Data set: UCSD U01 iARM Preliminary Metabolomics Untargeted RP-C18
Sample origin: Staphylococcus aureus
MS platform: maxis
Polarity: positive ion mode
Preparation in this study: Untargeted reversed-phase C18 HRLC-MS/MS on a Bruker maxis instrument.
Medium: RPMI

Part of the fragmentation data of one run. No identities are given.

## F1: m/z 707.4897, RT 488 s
{"mz_values": [133.086,177.113,178.114,245.164,311.262,337.100,343.231,704.536,705.488,707.491],
 "intensity_values": [13,7,6,5,5,5,7,6,5,999]}

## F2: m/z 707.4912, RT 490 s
{"mz_values": [89.063,102.066,124.081,135.092,177.105,200.945,236.988,255.114,301.120,360.191,492.495,492.905,524.211,571.235,582.740,615.005,705.445,707.491],
 "intensity_values": [20,15,14,13,19,13,15,16,15,15,16,17,14,14,14,14,15,999]}

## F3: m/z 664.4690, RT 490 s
{"mz_values": [166.112,246.910,261.709,309.127,320.160,329.147,378.928,380.191,439.203,484.857,496.270,531.427,607.403,608.417,622.034,661.570,662.210,664.468],
 "intensity_values": [23,24,24,22,24,25,24,23,36,24,23,24,25,22,65,24,23,999]}

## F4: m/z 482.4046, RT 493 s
{"mz_values": [89.062,133.087,134.090,177.112,207.030,223.063,224.063,225.044,226.042,227.036,281.051,282.050,283.175,285.009,286.011,299.061,300.060,355.069],
 "intensity_values": [609,999,179,507,342,747,340,663,175,187,300,189,787,255,132,746,264,163]}

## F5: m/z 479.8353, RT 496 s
{"mz_values": [89.062,95.082,124.081,133.087,144.080,166.087,176.033,177.111,188.102,199.120,199.143,221.134,225.049,226.042,371.941,419.216,437.235,463.242],
 "intensity_values": [189,203,165,999,228,175,163,324,172,189,165,217,242,210,163,184,214,172]}

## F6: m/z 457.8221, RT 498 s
{"mz_values": [89.060,93.071,102.069,103.059,106.049,119.075,120.077,133.087,135.102,154.024,177.118,297.224,325.304,386.297,424.765,437.235,440.239,456.257],
 "intensity_values": [999,395,518,401,487,413,401,863,462,407,419,407,647,407,407,462,389,401]}

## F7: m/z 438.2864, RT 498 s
{"mz_values": [89.061,122.061,129.068,138.024,151.073,188.031,189.169,208.947,221.143,227.107,269.038,289.157,341.315,354.274,354.365,393.206,420.222,438.292],
 "intensity_values": [395,465,315,369,363,320,310,401,331,422,347,427,427,369,352,556,320,999]}

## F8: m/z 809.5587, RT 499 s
{"mz_values": [89.063,134.092,175.097,198.975,203.024,203.143,220.981,294.093,440.256,485.216,515.992,593.539,622.125,658.353,728.353,753.034,806.557,809.561],
 "intensity_values": [34,28,30,63,31,30,29,30,31,30,28,37,28,30,28,35,42,999]}

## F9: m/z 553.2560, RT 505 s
{"mz_values": [76.922,111.045,119.086,120.090,121.101,124.937,133.082,135.081,285.110,327.203,419.183,420.186,506.526,507.452,550.627,551.505,551.629,553.254],
 "intensity_values": [18,21,81,24,37,19,35,24,21,23,88,35,23,19,160,34,118,999]}

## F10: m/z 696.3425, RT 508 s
{"mz_values": [89.060,174.126,175.133,239.052,337.024,347.242,393.084,393.153,413.262,525.179,526.189,581.242,582.246,583.252,637.305,638.308,639.311,659.287],
 "intensity_values": [61,100,76,93,127,88,215,58,58,199,89,999,308,128,430,250,67,718]}

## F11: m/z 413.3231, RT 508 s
{"mz_values": [96.050,119.085,173.182,177.073,189.032,190.157,190.841,201.862,217.105,249.224,255.956,257.166,273.024,282.222,288.131,320.111,397.413,413.323],
 "intensity_values": [52,52,48,46,44,41,44,39,43,48,42,40,41,41,52,48,44,999]}

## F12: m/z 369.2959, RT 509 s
{"mz_values": [75.993,93.071,123.115,133.106,142.936,151.107,159.844,184.185,193.190,194.142,242.274,254.014,254.172,300.172,327.271,342.307,345.152,369.297],
 "intensity_values": [133,111,234,111,112,122,131,122,118,133,122,120,114,133,181,136,111,999]}

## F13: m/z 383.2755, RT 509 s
{"mz_values": [87.049,93.071,96.085,102.088,105.074,131.118,134.105,139.117,174.144,179.151,191.101,211.163,242.940,254.188,255.797,311.295,381.263,383.275],
 "intensity_values": [88,125,95,87,88,90,92,85,124,95,93,100,117,90,120,103,103,999]}

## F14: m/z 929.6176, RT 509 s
{"mz_values": [109.106,127.024,145.053,175.132,233.175,299.257,300.259,341.304,342.307,565.510,566.521,567.520,645.340,646.349,647.345,659.277,895.579,929.617],
 "intensity_values": [21,26,34,25,20,72,50,52,53,23,75,37,80,45,21,27,24,999]}

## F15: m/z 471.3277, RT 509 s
{"mz_values": [108.052,118.058,162.050,174.126,184.093,189.041,195.124,198.151,201.145,304.746,358.350,363.164,376.136,394.170,422.435,423.435,450.442,471.328],
 "intensity_values": [53,53,79,58,53,57,59,57,58,59,54,56,54,56,133,91,70,999]}

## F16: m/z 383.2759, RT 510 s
{"mz_values": [89.048,97.101,108.957,139.110,139.126,142.120,148.114,216.974,219.176,238.155,250.965,256.727,270.181,324.321,336.298,339.283,367.332,383.275],
 "intensity_values": [119,92,90,101,98,84,98,82,98,92,95,109,105,103,84,88,97,999]}

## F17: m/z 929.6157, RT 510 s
{"mz_values": [117.092,121.024,127.036,142.989,145.049,299.258,300.262,341.312,342.308,565.510,566.520,567.520,619.747,645.345,646.351,806.801,914.433,929.615],
 "intensity_values": [34,25,19,20,30,65,64,33,34,22,58,54,17,66,32,18,18,999]}

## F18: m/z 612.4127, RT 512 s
{"mz_values": [85.105,115.075,117.092,123.115,175.134,187.121,282.277,310.306,311.309,327.334,333.174,337.042,414.292,447.287,565.556,609.346,610.341,612.413],
 "intensity_values": [69,87,57,57,86,58,174,75,73,82,54,55,64,74,55,57,102,999]}

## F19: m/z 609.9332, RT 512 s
{"mz_values": [87.086,107.056,108.087,117.093,133.086,141.091,175.136,186.127,192.994,233.178,242.145,265.114,283.285,299.304,310.334,313.196,327.329,607.416],
 "intensity_values": [421,354,723,999,385,349,385,359,344,510,354,349,687,411,380,380,479,625]}

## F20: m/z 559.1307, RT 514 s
{"mz_values": [143.048,223.061,225.057,227.040,228.043,279.195,285.011,286.008,287.012,299.056,301.056,301.212,302.216,355.069,356.075,359.208,361.031,559.130],
 "intensity_values": [163,517,194,254,197,199,259,201,232,334,285,590,352,181,190,181,170,999]}

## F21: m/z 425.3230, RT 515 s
{"mz_values": [84.085,95.088,125.135,157.088,170.102,177.166,234.266,242.869,262.109,268.735,284.083,294.315,299.256,300.265,301.118,327.290,351.325,425.320],
 "intensity_values": [103,118,99,94,123,100,96,103,105,108,97,96,142,204,129,201,96,999]}

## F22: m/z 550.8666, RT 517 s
{"mz_values": [87.047,109.102,117.094,123.083,139.075,151.080,155.067,200.031,203.126,205.138,236.141,274.192,295.271,298.344,299.348,359.202,399.238,506.525],
 "intensity_values": [999,455,632,576,348,335,344,339,353,358,395,330,339,911,348,404,386,548]}

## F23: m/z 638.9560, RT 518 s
{"mz_values": [117.091,165.029,175.131,184.890,233.174,241.060,241.120,255.160,284.810,297.149,313.234,353.186,393.090,427.199,487.324,525.175,591.626,637.338],
 "intensity_values": [999,298,668,304,274,310,238,265,256,229,262,842,292,229,340,238,271,559]}

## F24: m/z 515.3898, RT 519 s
{"mz_values": [117.103,149.006,155.099,171.034,191.069,197.084,239.233,253.140,256.264,257.269,282.072,283.261,284.265,359.239,504.336,512.495,513.505,515.391],
 "intensity_values": [100,90,95,78,77,78,79,82,138,111,98,189,126,84,80,141,123,999]}

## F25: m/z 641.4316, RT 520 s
{"mz_values": [117.092,133.067,151.068,159.118,164.086,176.063,235.174,240.119,256.160,285.875,354.187,376.244,400.288,415.249,487.316,506.339,639.438,641.434],
 "intensity_values": [141,71,79,69,69,63,65,123,76,63,71,64,63,81,71,78,82,999]}

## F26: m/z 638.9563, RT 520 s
{"mz_values": [115.079,117.092,135.003,165.029,175.079,175.131,210.125,233.173,240.115,297.129,310.313,337.025,353.183,354.188,447.294,484.346,582.240,637.336],
 "intensity_values": [500,572,559,914,519,959,585,999,486,506,683,993,605,559,631,565,815,592]}

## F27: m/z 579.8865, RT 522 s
{"mz_values": [87.047,145.082,155.104,189.065,195.146,282.273,315.200,342.197,359.203,381.295,383.296,399.238,422.266,457.350,475.284,526.376,559.360,559.870],
 "intensity_values": [999,473,341,434,336,487,336,341,390,673,897,370,366,341,346,356,580,453]}

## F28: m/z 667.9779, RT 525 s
{"mz_values": [64.964,117.093,135.010,157.100,167.993,175.133,186.126,200.132,233.176,291.209,313.199,329.188,331.209,389.251,429.282,503.311,595.299,622.029],
 "intensity_values": [166,999,236,192,166,825,207,187,343,192,287,169,287,220,338,172,213,522]}

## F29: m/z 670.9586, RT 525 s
{"mz_values": [80.950,116.071,117.093,175.136,219.121,233.170,234.181,278.120,292.212,313.197,331.211,389.252,390.329,429.280,623.035,667.815,669.445,670.956],
 "intensity_values": [39,34,90,84,34,48,32,30,33,114,52,52,32,40,43,32,77,999]}

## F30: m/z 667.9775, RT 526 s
{"mz_values": [117.092,118.105,141.073,175.132,184.891,186.125,233.174,255.159,331.212,353.236,389.255,429.293,433.075,447.289,487.321,506.336,558.017,622.028],
 "intensity_values": [463,235,232,551,250,262,415,280,349,298,325,250,268,364,641,256,310,999]}

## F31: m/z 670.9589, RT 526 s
{"mz_values": [89.062,117.091,177.111,198.866,233.181,313.196,327.168,331.207,353.184,415.250,447.298,487.323,516.933,563.374,578.459,594.597,669.443,670.957],
 "intensity_values": [56,127,61,43,47,70,46,73,49,47,64,82,46,50,41,42,133,999]}

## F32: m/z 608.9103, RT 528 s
{"mz_values": [87.046,108.087,175.135,176.131,203.128,233.174,261.172,341.194,345.685,359.202,457.281,534.335,559.870,561.375,588.386,588.889,589.393,591.365],
 "intensity_values": [999,231,216,242,479,209,287,306,190,209,227,194,201,203,548,246,246,309]}

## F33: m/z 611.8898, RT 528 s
{"mz_values": [87.043,107.969,129.053,203.128,261.167,271.149,371.237,399.237,459.785,473.267,559.350,588.385,588.884,589.344,589.382,609.339,610.338,611.889],
 "intensity_values": [88,51,48,44,61,45,79,74,45,51,62,181,98,56,61,138,46,999]}

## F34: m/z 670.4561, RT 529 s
{"mz_values": [87.043,88.048,117.092,118.094,125.895,157.121,227.132,248.136,273.189,284.818,307.920,330.187,371.172,515.325,621.428,622.030,642.421,670.455],
 "intensity_values": [244,173,234,154,163,168,149,180,163,149,159,163,149,154,170,379,149,999]}

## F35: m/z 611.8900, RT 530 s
{"mz_values": [68.949,87.045,176.066,184.889,282.280,355.076,356.134,359.217,415.245,442.328,475.285,559.864,588.375,588.884,609.338,609.557,610.348,611.887],
 "intensity_values": [120,171,171,131,262,152,125,115,115,142,206,197,235,292,283,134,150,999]}

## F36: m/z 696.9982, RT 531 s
{"mz_values": [117.091,175.132,186.122,219.173,233.172,255.156,291.216,313.194,331.207,389.249,408.311,429.282,447.294,487.325,505.328,563.382,661.470,679.461],
 "intensity_values": [945,653,422,457,999,974,333,358,336,453,336,419,488,308,285,371,355,263]}

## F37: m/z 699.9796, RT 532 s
{"mz_values": [107.970,117.092,175.133,186.126,233.173,311.296,313.193,387.243,389.244,390.249,477.985,487.328,505.337,589.373,679.454,698.176,698.468,699.979],
 "intensity_values": [31,79,100,29,64,29,34,32,47,32,29,38,41,30,54,29,48,999]}

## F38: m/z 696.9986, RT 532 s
{"mz_values": [115.074,117.093,118.093,157.103,157.111,175.134,176.136,233.173,234.176,291.218,311.292,312.298,389.251,429.271,505.337,564.384,661.448,694.463],
 "intensity_values": [304,999,346,367,310,850,292,859,450,465,704,468,379,283,567,301,280,370]}

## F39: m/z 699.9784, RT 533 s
{"mz_values": [117.092,118.095,157.103,175.134,203.128,233.175,311.294,312.301,313.200,331.202,389.249,429.289,449.287,505.333,679.468,698.399,698.470,699.977],
 "intensity_values": [48,63,34,67,36,79,111,36,53,47,65,43,38,31,34,31,115,999]}

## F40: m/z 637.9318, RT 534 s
{"mz_values": [87.045,99.082,143.113,152.045,176.138,200.118,215.160,233.177,241.202,311.287,359.199,417.248,429.281,457.272,565.380,590.635,617.415,617.913],
 "intensity_values": [999,206,236,227,218,233,206,355,218,277,253,239,250,394,230,364,215,277]}

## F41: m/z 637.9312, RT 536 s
{"mz_values": [87.046,87.062,109.104,110.072,137.113,184.879,195.096,196.094,203.128,231.095,233.173,240.110,241.118,243.127,353.344,393.089,468.389,617.415],
 "intensity_values": [999,343,343,322,367,376,301,318,425,421,297,648,318,285,425,343,347,582]}

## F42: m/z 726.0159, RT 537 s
{"mz_values": [113.132,115.079,117.093,145.086,175.133,186.121,215.144,233.174,255.154,313.197,331.212,371.239,429.281,505.335,551.494,679.453,684.222,705.484],
 "intensity_values": [153,145,442,195,635,320,143,999,189,288,156,170,215,143,166,215,141,145]}

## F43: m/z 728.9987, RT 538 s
{"mz_values": [99.079,117.092,134.089,160.115,175.133,215.141,233.175,284.820,313.193,331.228,389.249,400.153,429.276,545.360,559.067,685.238,727.478,728.998],
 "intensity_values": [33,201,36,33,63,34,42,49,33,35,74,39,38,36,35,42,57,999]}

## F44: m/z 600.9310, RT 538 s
{"mz_values": [115.076,117.097,157.987,173.117,177.117,184.889,198.860,206.121,215.156,223.164,224.101,353.232,425.397,487.327,544.532,562.355,598.896,599.407],
 "intensity_values": [452,465,420,414,713,554,414,426,426,420,426,643,458,592,477,414,999,452]}

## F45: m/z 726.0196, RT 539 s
{"mz_values": [115.076,117.093,175.134,186.122,215.144,233.173,234.179,291.216,372.237,389.249,429.279,503.312,505.335,563.383,603.400,621.420,661.464,679.460],
 "intensity_values": [268,999,792,135,146,421,237,310,132,281,372,191,311,220,137,156,175,202]}

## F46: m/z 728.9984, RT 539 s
{"mz_values": [87.049,99.082,117.092,175.136,186.122,191.028,233.177,234.185,255.163,273.179,313.201,389.262,447.297,505.341,563.366,603.403,727.483,728.999],
 "intensity_values": [25,27,194,89,48,28,52,28,27,46,31,53,27,25,25,29,131,999]}

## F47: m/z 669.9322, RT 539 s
{"mz_values": [87.046,88.047,143.117,200.121,203.128,319.210,359.199,417.247,533.334,589.362,617.404,617.904,622.032,646.435,646.926,647.425,649.407,669.932],
 "intensity_values": [156,51,40,43,61,43,37,42,39,42,46,49,47,112,120,94,37,999]}

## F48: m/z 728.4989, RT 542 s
{"mz_values": [87.048,115.079,117.092,133.088,172.987,175.134,186.125,246.149,284.130,298.285,343.110,389.252,447.290,505.341,509.741,703.327,719.579,728.497],
 "intensity_values": [89,122,234,111,70,96,114,67,79,77,68,172,77,74,84,67,79,999]}

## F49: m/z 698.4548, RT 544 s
{"mz_values": [87.046,117.091,131.038,203.127,223.066,225.045,255.161,261.167,281.050,282.053,299.060,355.072,356.066,359.027,429.091,675.955,676.460,698.451],
 "intensity_values": [164,61,58,90,53,77,52,69,49,49,166,167,96,117,48,88,71,999]}

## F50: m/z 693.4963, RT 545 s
{"mz_values": [87.045,101.100,117.091,157.122,200.121,203.127,233.174,255.154,261.171,287.174,341.194,359.209,395.255,417.245,475.292,533.333,649.422,691.473],
 "intensity_values": [999,174,366,210,417,631,315,223,331,174,284,190,179,725,210,194,307,381]}

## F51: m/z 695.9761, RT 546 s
{"mz_values": [87.046,117.091,145.086,175.133,189.083,203.130,233.176,299.062,341.190,355.071,359.027,399.231,417.248,475.291,591.371,675.448,675.958,676.453],
 "intensity_values": [999,178,132,120,123,348,144,173,271,185,231,174,125,179,123,223,226,162]}

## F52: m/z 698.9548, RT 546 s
{"mz_values": [87.045,223.063,261.169,285.008,286.014,299.059,341.021,355.070,356.071,359.028,360.028,371.106,417.244,475.283,675.453,675.956,676.458,698.954],
 "intensity_values": [128,79,49,93,38,61,41,170,84,111,45,43,43,44,127,45,49,999]}

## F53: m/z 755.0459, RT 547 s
{"mz_values": [115.074,117.093,118.094,175.134,176.137,186.124,215.146,233.174,313.201,359.064,371.242,389.259,390.262,447.311,448.305,682.317,698.454,737.500],
 "intensity_values": [253,999,164,668,291,356,268,485,203,160,187,145,155,239,145,169,162,210]}

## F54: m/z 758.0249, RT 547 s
{"mz_values": [117.092,157.104,175.136,176.132,177.138,186.127,195.004,233.174,234.184,255.160,389.260,429.288,448.307,487.324,619.406,621.427,756.523,758.023],
 "intensity_values": [156,58,61,39,31,80,137,161,36,83,36,34,42,35,35,40,169,999]}

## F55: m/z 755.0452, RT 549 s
{"mz_values": [86.099,99.084,115.076,117.090,157.124,175.134,233.174,291.214,313.197,387.224,389.247,447.299,464.417,505.347,545.388,561.368,563.066,737.505],
 "intensity_values": [279,372,999,501,366,644,372,421,334,296,320,407,306,393,268,327,265,265]}

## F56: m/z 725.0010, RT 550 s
{"mz_values": [87.047,117.094,169.029,200.124,203.132,204.137,233.178,261.174,291.214,341.200,399.235,417.246,591.375,649.417,675.456,698.970,704.976,705.476],
 "intensity_values": [999,227,172,208,320,306,381,208,222,276,227,252,281,229,190,179,496,288]}

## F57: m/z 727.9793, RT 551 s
{"mz_values": [87.047,88.050,99.079,200.125,203.130,229.147,255.158,261.171,342.196,399.238,417.249,472.368,475.290,649.421,704.473,704.973,705.479,727.978],
 "intensity_values": [206,26,26,31,88,35,56,61,26,29,63,27,35,39,92,95,32,999]}

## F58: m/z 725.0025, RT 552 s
{"mz_values": [87.047,117.093,139.080,145.088,200.127,203.129,233.180,234.192,261.174,359.208,371.241,475.295,533.334,573.372,591.377,704.477,704.971,708.467],
 "intensity_values": [999,260,175,135,294,329,209,140,165,122,127,132,139,142,132,393,332,136]}

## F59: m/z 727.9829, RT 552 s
{"mz_values": [87.047,133.090,145.089,198.123,203.130,204.132,229.151,255.162,341.195,359.214,399.234,417.251,533.335,689.443,704.474,704.980,705.479,727.986],
 "intensity_values": [180,52,76,39,128,50,40,52,75,52,73,68,48,40,91,86,64,999]}

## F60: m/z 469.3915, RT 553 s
{"mz_values": [80.951,137.096,141.070,154.086,162.978,164.150,185.902,207.096,222.230,259.234,267.210,291.010,345.021,359.176,383.152,466.547,467.114,469.390],
 "intensity_values": [164,132,154,162,135,125,164,127,130,191,125,135,132,176,140,157,132,999]}

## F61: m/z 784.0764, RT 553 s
{"mz_values": [87.046,115.082,117.094,139.117,165.104,175.135,186.128,215.148,233.176,255.165,284.815,291.223,331.211,371.245,389.257,468.311,488.334,593.558],
 "intensity_values": [236,127,999,120,114,462,569,136,462,241,162,207,154,157,160,119,157,119]}

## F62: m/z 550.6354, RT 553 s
{"mz_values": [101.060,143.108,171.138,229.274,263.232,282.277,296.261,298.345,313.309,314.332,316.156,323.101,385.180,422.981,452.296,481.507,497.494,550.637],
 "intensity_values": [46,60,39,34,40,50,109,83,38,37,43,46,35,37,35,39,45,999]}

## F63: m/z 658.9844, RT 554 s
{"mz_values": [80.950,117.091,150.049,156.952,157.125,186.131,255.165,295.191,343.304,389.272,399.244,409.259,461.240,487.334,603.560,640.423,655.431,656.969],
 "intensity_values": [729,711,621,576,909,558,864,999,702,558,648,693,630,873,585,567,567,621]}

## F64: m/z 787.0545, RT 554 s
{"mz_values": [87.049,97.072,115.078,117.095,157.106,175.134,175.166,195.010,233.181,284.823,429.289,458.362,489.355,505.366,545.374,730.322,785.552,787.058],
 "intensity_values": [41,43,52,187,53,83,38,82,95,64,40,33,33,36,40,33,89,999]}

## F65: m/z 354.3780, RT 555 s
{"mz_values": [83.090,102.094,130.128,228.234,284.298,285.302,354.378],
 "intensity_values": [28,41,23,31,508,102,999]}

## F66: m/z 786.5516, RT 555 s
{"mz_values": [79.063,117.094,175.135,185.121,195.008,215.148,233.178,291.222,302.829,313.200,371.238,389.259,447.306,487.335,505.336,545.379,593.560,786.551],
 "intensity_values": [34,88,90,36,69,71,51,35,40,42,39,58,68,37,35,37,35,999]}

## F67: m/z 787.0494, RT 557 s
{"mz_values": [87.047,116.076,117.094,195.009,206.144,233.173,261.969,284.823,389.253,488.807,505.339,563.385,677.451,710.559,737.491,756.505,785.532,787.050],
 "intensity_values": [60,59,117,74,67,80,60,102,72,60,60,78,60,63,87,73,252,999]}

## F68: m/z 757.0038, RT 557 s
{"mz_values": [87.047,115.080,195.005,203.130,229.143,255.155,262.177,359.204,417.248,475.299,533.332,591.377,649.417,704.465,705.464,733.503,734.002,757.005],
 "intensity_values": [259,62,52,154,70,51,73,93,50,82,72,67,96,54,55,106,104,999]}

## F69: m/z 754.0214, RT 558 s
{"mz_values": [87.046,115.076,117.093,145.089,175.134,200.124,203.129,204.135,233.178,261.169,341.194,399.236,417.247,533.339,591.382,707.455,733.492,734.501],
 "intensity_values": [999,289,292,200,230,224,560,218,150,273,191,181,228,151,198,159,323,245]}

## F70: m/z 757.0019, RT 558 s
{"mz_values": [87.047,88.049,145.088,195.005,200.123,203.130,229.143,261.177,319.213,341.196,399.234,475.291,591.369,649.411,733.496,734.001,753.549,757.001],
 "intensity_values": [57,60,47,79,62,122,64,49,55,68,55,55,52,52,148,107,74,999]}

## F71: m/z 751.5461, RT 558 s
{"mz_values": [87.046,117.095,145.092,166.129,175.134,203.131,233.174,261.174,341.193,359.207,384.935,417.251,418.258,475.282,533.338,573.364,649.421,749.481],
 "intensity_values": [999,812,251,151,182,527,294,170,272,155,147,360,160,172,182,156,301,199]}

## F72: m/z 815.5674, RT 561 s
{"mz_values": [108.088,115.076,117.093,175.136,176.138,186.125,215.150,233.177,234.180,244.168,255.161,286.812,313.200,371.240,603.407,727.479,808.114,815.568],
 "intensity_values": [56,102,222,132,82,58,150,156,78,97,73,53,73,71,57,54,51,999]}

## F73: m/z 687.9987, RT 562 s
{"mz_values": [113.139,115.078,133.091,152.046,157.125,158.126,176.042,177.118,190.906,200.866,233.198,371.242,371.320,380.199,416.964,434.983,685.441,686.451],
 "intensity_values": [276,272,280,315,842,272,276,298,434,268,280,327,276,272,280,272,999,638]}

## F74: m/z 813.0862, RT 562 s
{"mz_values": [81.037,115.075,117.093,175.134,176.136,186.123,215.151,233.178,255.159,331.210,371.241,389.255,407.298,563.380,603.402,683.940,727.964,810.535],
 "intensity_values": [183,364,999,410,189,227,170,502,318,196,229,273,204,198,252,170,177,177]}
